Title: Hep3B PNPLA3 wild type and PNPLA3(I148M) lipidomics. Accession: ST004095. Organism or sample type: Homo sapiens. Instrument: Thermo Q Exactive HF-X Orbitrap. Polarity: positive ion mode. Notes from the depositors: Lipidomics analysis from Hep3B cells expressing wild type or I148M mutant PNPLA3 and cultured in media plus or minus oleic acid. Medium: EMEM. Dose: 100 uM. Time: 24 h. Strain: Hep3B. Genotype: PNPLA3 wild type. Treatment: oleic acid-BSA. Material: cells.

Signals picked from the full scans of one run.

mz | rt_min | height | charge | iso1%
540.5340 | 13.09 | 1.0e6 | - | -
935.6411 | 13.09 | 7.8e5 | - | -
1582.1670 | 13.11 | 1.6e6 | - | -
828.5730 | 13.11 | 1.4e6 | 1 | 67
1589.1333 | 13.11 | 1.1e6 | - | -
755.4803 | 13.11 | 9.5e5 | - | -
578.5213 | 13.11 | 9.3e5 | - | -
767.7693 | 13.11 | 8.9e5 | - | -
889.6523 | 13.11 | 7.9e5 | - | -
1550.1280 | 13.11 | 6.6e5 | 1 | 122
1584.1161 | 13.12 | 1.8e6 | 1 | 88
1576.1398 | 13.12 | 1.5e6 | 1 | 96
658.5396 | 13.13 | 4.7e6 | 1 | 46
760.6658 | 13.13 | 2.6e6 | - | -
866.5890 | 13.13 | 2.1e6 | 1 | 64
787.6711 | 13.13 | 2.1e6 | - | -
537.5347 | 13.13 | 1.3e6 | - | -
758.6263 | 13.13 | 1.1e6 | - | -
818.5770 | 13.13 | 9.4e5 | - | -
1283.8175 | 13.13 | 7.0e5 | - | -
666.6571 | 13.13 | 6.8e5 | - | -
832.5823 | 13.15 | 3.1e6 | 1 | 65
385.2730 | 13.15 | 8.7e5 | - | -
786.1895 | 13.15 | 8.7e5 | - | -
684.5212 | 13.15 | 7.2e5 | - | -
733.6204 | 13.16 | 3.4e6 | 1 | 45
667.5287 | 13.16 | 2.7e6 | 1 | 46
550.6285 | 13.16 | 1.6e6 | 1 | 43
813.5470 | 13.16 | 1.4e6 | - | -
826.5586 | 13.16 | 1.3e6 | - | -
1449.0878 | 13.16 | 1.1e6 | 1 | 100
888.6464 | 13.16 | 1.0e6 | - | -
777.5646 | 13.16 | 1.0e6 | - | -
858.5977 | 13.16 | 9.6e5 | 1 | 64
732.5886 | 13.16 | 9.3e5 | - | -
302.7915 | 13.16 | 6.6e5 | - | -
1478.1126 | 13.16 | 6.5e5 | - | -
839.5641 | 13.16 | 5.7e5 | - | -
339.2889 | 13.18 | 2.9e6 | 1 | 35
704.5768 | 13.18 | 5.4e5 | - | -
